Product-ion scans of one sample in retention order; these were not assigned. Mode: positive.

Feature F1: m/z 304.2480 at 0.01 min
ions = [
    (53.002, 45),
    (55.054, 106),
    (57.070, 11),
    (67.054, 10),
    (69.070, 661),
    (71.049, 21),
    (83.086, 26),
    (111.116, 1000),
    (199.168, 126)
]

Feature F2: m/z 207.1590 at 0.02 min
ions = [
    (55.055, 130),
    (57.070, 330),
    (83.061, 54),
    (83.085, 48),
    (89.060, 1000),
    (101.096, 163),
    (107.060, 42),
    (107.070, 54),
    (124.087, 163),
    (133.086, 174),
    (148.087, 54),
    (151.096, 148),
    (165.113, 203),
    (207.159, 48)
]

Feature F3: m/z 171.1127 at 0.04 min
ions = [
    (55.054, 87),
    (57.057, 115),
    (72.045, 306),
    (83.085, 74),
    (84.081, 74),
    (89.071, 160),
    (108.080, 94),
    (112.076, 59),
    (114.091, 36),
    (125.108, 1000),
    (126.092, 26),
    (142.087, 30),
    (154.087, 28),
    (171.114, 808)
]

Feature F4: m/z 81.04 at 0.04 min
ions = [
    (53.998, 344),
    (54.034, 1000)
]

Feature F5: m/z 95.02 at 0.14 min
ions = [
    (53.998, 1000),
    (54.034, 817),
    (67.029, 15),
    (68.050, 82)
]

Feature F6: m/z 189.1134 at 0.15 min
ions = [
    (62.982, 87),
    (64.927, 142),
    (66.034, 551),
    (86.048, 64),
    (107.061, 1000),
    (125.936, 71),
    (139.084, 72),
    (148.087, 554),
    (189.113, 950)
]

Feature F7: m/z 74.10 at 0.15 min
ions = [
    (51.996, 28),
    (56.133, 38),
    (57.045, 709),
    (57.070, 34),
    (59.661, 34),
    (59.855, 40),
    (60.315, 37),
    (68.393, 33),
    (69.014, 38),
    (69.867, 44),
    (69.991, 38),
    (74.096, 1000)
]

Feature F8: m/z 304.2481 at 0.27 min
ions = [
    (53.002, 56),
    (55.054, 123),
    (69.070, 785),
    (83.085, 23),
    (111.117, 1000),
    (199.169, 124)
]

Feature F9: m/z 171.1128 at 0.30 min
ions = [
    (55.054, 94),
    (57.057, 110),
    (68.050, 20),
    (72.045, 229),
    (83.085, 17),
    (84.081, 64),
    (89.071, 106),
    (108.081, 69),
    (111.091, 17),
    (112.076, 18),
    (125.108, 1000),
    (126.092, 33),
    (142.087, 23),
    (171.114, 790)
]

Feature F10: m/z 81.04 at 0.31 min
ions = [
    (53.998, 416),
    (54.034, 1000)
]

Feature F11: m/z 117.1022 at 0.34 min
ions = [
    (59.049, 85),
    (63.008, 52),
    (72.045, 763),
    (74.096, 1000),
    (100.075, 538),
    (109.879, 65),
    (117.103, 242)
]

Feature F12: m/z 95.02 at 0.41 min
ions = [
    (53.998, 1000),
    (54.034, 762),
    (57.985, 14),
    (67.029, 31),
    (68.050, 42),
    (72.067, 16)
]

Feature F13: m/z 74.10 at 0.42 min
ions = [
    (55.726, 34),
    (57.045, 431),
    (57.070, 47),
    (74.096, 1000)
]

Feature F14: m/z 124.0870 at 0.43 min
ions = [
    (83.061, 219),
    (96.044, 78),
    (102.124, 54),
    (124.086, 1000)
]

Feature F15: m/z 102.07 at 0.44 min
ions = [
    (56.980, 23),
    (57.045, 124),
    (58.066, 42),
    (60.044, 31),
    (61.040, 1000),
    (74.096, 27)
]

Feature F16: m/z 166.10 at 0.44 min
ions = [
    (66.888, 25),
    (73.065, 151),
    (83.060, 161),
    (124.087, 1000),
    (166.097, 198)
]

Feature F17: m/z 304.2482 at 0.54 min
ions = [
    (53.003, 73),
    (55.055, 116),
    (57.070, 12),
    (69.070, 805),
    (71.049, 22),
    (83.085, 25),
    (111.116, 1000),
    (199.168, 114)
]

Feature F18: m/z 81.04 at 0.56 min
ions = [
    (53.998, 373),
    (54.034, 1000)
]

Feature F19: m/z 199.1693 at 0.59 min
ions = [
    (53.003, 105),
    (53.957, 19),
    (55.054, 131),
    (69.070, 1000),
    (74.096, 41),
    (83.085, 22),
    (111.116, 668),
    (126.073, 18),
    (127.977, 20),
    (158.153, 87),
    (187.189, 22)
]

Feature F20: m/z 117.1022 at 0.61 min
ions = [
    (53.029, 49),
    (68.101, 61),
    (72.045, 576),
    (74.097, 1000),
    (100.076, 770),
    (117.102, 379)
]

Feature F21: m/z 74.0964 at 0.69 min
ions = [
    (52.753, 29),
    (57.045, 477),
    (57.070, 36),
    (57.534, 30),
    (59.814, 30),
    (60.682, 31),
    (62.005, 32),
    (63.279, 27),
    (69.110, 29),
    (74.096, 1000)
]

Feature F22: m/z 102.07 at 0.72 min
ions = [
    (57.045, 136),
    (58.066, 48),
    (61.040, 1000),
    (74.096, 39),
    (76.990, 31),
    (77.948, 31)
]

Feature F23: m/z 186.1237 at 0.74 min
ions = [
    (59.899, 14),
    (62.929, 1000),
    (80.940, 18),
    (86.976, 17),
    (103.955, 70),
    (121.967, 986),
    (144.983, 314),
    (186.124, 265)
]

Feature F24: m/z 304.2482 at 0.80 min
ions = [
    (53.002, 56),
    (55.054, 107),
    (69.070, 692),
    (83.085, 21),
    (111.116, 1000),
    (199.168, 116)
]

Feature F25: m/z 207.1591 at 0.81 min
ions = [
    (55.054, 130),
    (57.070, 359),
    (66.034, 36),
    (83.060, 119),
    (83.086, 54),
    (89.060, 1000),
    (101.096, 181),
    (107.060, 39),
    (124.087, 169),
    (133.086, 169),
    (148.087, 40),
    (151.096, 154),
    (165.113, 154),
    (166.097, 41)
]

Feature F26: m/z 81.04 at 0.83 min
ions = [
    (53.998, 315),
    (54.034, 1000),
    (57.947, 17)
]

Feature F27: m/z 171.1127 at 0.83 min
ions = [
    (55.055, 144),
    (57.057, 105),
    (58.065, 20),
    (72.045, 306),
    (83.085, 36),
    (84.081, 112),
    (89.071, 122),
    (108.081, 113),
    (114.091, 19),
    (119.856, 19),
    (125.108, 1000),
    (126.092, 22),
    (154.087, 38),
    (171.114, 843)
]

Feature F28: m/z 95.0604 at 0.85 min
ions = [
    (53.998, 1000),
    (54.034, 680),
    (68.049, 86),
    (95.060, 513)
]

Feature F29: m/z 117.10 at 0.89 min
ions = [
    (59.049, 89),
    (72.045, 737),
    (74.096, 1000),
    (100.075, 676),
    (117.103, 342)
]

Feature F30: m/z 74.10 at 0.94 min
ions = [
    (56.193, 23),
    (57.045, 428),
    (74.096, 1000)
]

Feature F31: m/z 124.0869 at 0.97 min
ions = [
    (80.050, 44),
    (83.060, 101),
    (116.147, 45),
    (117.911, 59),
    (124.086, 1000)
]

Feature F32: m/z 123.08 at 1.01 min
ions = [
    (80.049, 1000),
    (88.076, 736),
    (92.985, 567),
    (95.060, 904),
    (107.145, 577),
    (109.911, 606),
    (111.116, 958),
    (113.053, 583),
    (114.067, 786),
    (116.143, 539)
]

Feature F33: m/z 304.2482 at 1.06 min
ions = [
    (53.003, 79),
    (55.055, 185),
    (57.070, 17),
    (67.054, 19),
    (69.070, 1000),
    (83.086, 31),
    (111.116, 956),
    (199.169, 127)
]

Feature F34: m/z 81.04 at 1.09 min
ions = [
    (53.998, 363),
    (54.034, 1000),
    (55.916, 19),
    (61.920, 24)
]

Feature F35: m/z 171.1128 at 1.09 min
ions = [
    (55.054, 94),
    (57.057, 107),
    (69.070, 32),
    (72.045, 238),
    (83.086, 21),
    (84.080, 94),
    (89.071, 132),
    (108.081, 33),
    (114.091, 16),
    (125.108, 1000),
    (126.092, 34),
    (142.087, 21),
    (154.087, 28),
    (171.114, 746)
]

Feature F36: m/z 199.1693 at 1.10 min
ions = [
    (53.002, 115),
    (55.054, 166),
    (57.070, 35),
    (69.070, 1000),
    (74.013, 20),
    (74.096, 24),
    (83.085, 32),
    (111.117, 715),
    (158.081, 25),
    (158.155, 96)
]

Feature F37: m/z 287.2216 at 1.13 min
ions = [
    (55.055, 101),
    (69.070, 921),
    (111.116, 1000),
    (165.093, 54)
]

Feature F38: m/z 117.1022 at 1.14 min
ions = [
    (59.049, 102),
    (72.045, 734),
    (74.096, 1000),
    (75.006, 59),
    (100.075, 548),
    (117.102, 249)
]

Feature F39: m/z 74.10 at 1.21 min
ions = [
    (54.458, 19),
    (54.724, 24),
    (55.103, 20),
    (57.045, 438),
    (57.070, 43),
    (60.872, 20),
    (64.566, 20),
    (74.096, 1000)
]

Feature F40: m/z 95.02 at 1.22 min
ions = [
    (53.998, 1000),
    (54.034, 774),
    (67.029, 25),
    (68.050, 107)
]

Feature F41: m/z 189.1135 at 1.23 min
ions = [
    (62.982, 142),
    (64.927, 107),
    (66.034, 491),
    (84.080, 58),
    (106.904, 65),
    (107.060, 1000),
    (123.964, 66),
    (148.087, 433),
    (189.113, 818)
]

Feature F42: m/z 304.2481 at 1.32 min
ions = [
    (53.002, 46),
    (55.054, 94),
    (69.070, 631),
    (83.085, 33),
    (111.116, 1000),
    (199.169, 133)
]

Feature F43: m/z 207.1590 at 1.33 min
ions = [
    (53.003, 34),
    (55.054, 153),
    (57.070, 275),
    (78.070, 29),
    (83.060, 118),
    (83.086, 47),
    (89.060, 1000),
    (101.096, 138),
    (107.070, 90),
    (124.087, 188),
    (133.086, 165),
    (148.087, 125),
    (151.096, 148),
    (165.113, 179)
]

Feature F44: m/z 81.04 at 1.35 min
ions = [
    (53.998, 358),
    (54.034, 1000),
    (55.918, 24)
]

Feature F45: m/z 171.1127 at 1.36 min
ions = [
    (55.054, 63),
    (57.057, 84),
    (69.070, 28),
    (72.045, 250),
    (83.086, 52),
    (84.081, 90),
    (89.071, 89),
    (108.081, 89),
    (112.076, 21),
    (125.108, 1000),
    (126.092, 24),
    (142.087, 15),
    (154.085, 22),
    (171.114, 815)
]

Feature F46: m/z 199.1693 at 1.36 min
ions = [
    (53.002, 88),
    (55.054, 177),
    (57.070, 25),
    (69.070, 1000),
    (74.096, 27),
    (83.086, 25),
    (97.079, 20),
    (111.116, 720),
    (122.043, 22),
    (158.155, 111)
]

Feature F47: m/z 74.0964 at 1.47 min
ions = [
    (57.045, 371),
    (60.835, 19),
    (63.126, 16),
    (74.096, 1000)
]

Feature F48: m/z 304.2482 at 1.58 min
ions = [
    (53.002, 53),
    (55.054, 111),
    (69.070, 759),
    (71.049, 10),
    (83.085, 25),
    (89.060, 13),
    (111.116, 1000),
    (199.169, 132)
]

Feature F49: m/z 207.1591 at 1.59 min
ions = [
    (53.002, 36),
    (55.055, 147),
    (57.070, 351),
    (73.065, 28),
    (83.060, 51),
    (89.060, 1000),
    (101.096, 156),
    (107.070, 39),
    (124.087, 155),
    (133.086, 161),
    (148.087, 55),
    (151.096, 124),
    (165.113, 180),
    (166.097, 51)
]

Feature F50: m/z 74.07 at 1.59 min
ions = [
    (52.656, 51),
    (57.045, 1000),
    (57.070, 73),
    (67.077, 64),
    (74.071, 452)
]

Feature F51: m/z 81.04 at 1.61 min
ions = [
    (53.998, 408),
    (54.034, 1000),
    (62.015, 19)
]

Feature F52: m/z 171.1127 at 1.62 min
ions = [
    (55.054, 90),
    (57.058, 111),
    (69.069, 20),
    (72.045, 220),
    (83.086, 14),
    (84.081, 97),
    (89.071, 114),
    (108.081, 92),
    (125.108, 1000),
    (126.092, 16),
    (142.087, 19),
    (154.087, 21),
    (171.114, 686)
]

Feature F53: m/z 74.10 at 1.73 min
ions = [
    (50.102, 16),
    (56.738, 19),
    (57.045, 369),
    (58.262, 18),
    (74.097, 1000)
]

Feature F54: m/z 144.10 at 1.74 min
ions = [
    (58.066, 145),
    (60.044, 21),
    (60.933, 21),
    (84.081, 127),
    (144.101, 1000)
]

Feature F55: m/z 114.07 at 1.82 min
ions = [
    (69.034, 135),
    (86.060, 1000),
    (86.071, 763),
    (104.081, 175)
]

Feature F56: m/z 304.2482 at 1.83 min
ions = [
    (53.002, 45),
    (55.055, 115),
    (69.070, 738),
    (71.049, 15),
    (83.085, 34),
    (111.116, 1000),
    (199.169, 127)
]

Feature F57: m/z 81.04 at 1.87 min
ions = [
    (53.998, 395),
    (54.034, 1000),
    (71.936, 20),
    (76.076, 18)
]

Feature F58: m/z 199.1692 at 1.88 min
ions = [
    (53.002, 104),
    (55.054, 161),
    (57.070, 31),
    (63.038, 15),
    (69.070, 1000),
    (74.096, 20),
    (97.067, 19),
    (111.117, 734),
    (158.155, 101)
]

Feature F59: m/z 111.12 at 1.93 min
ions = [
    (53.002, 59),
    (55.055, 251),
    (69.070, 1000),
    (83.060, 173)
]

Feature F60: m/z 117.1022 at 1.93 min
ions = [
    (59.049, 63),
    (72.045, 766),
    (74.097, 1000),
    (100.076, 579),
    (117.102, 273)
]

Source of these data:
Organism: Homo sapiens
MS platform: Q Exactive
Extract: chloroform/methanol/water (1:3:1)
Clinical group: resistant hypertension patients
Material: urine
Method: pHILIC, Q Exactive, positive mode MS/MS
Smoking: NonSmoker
Data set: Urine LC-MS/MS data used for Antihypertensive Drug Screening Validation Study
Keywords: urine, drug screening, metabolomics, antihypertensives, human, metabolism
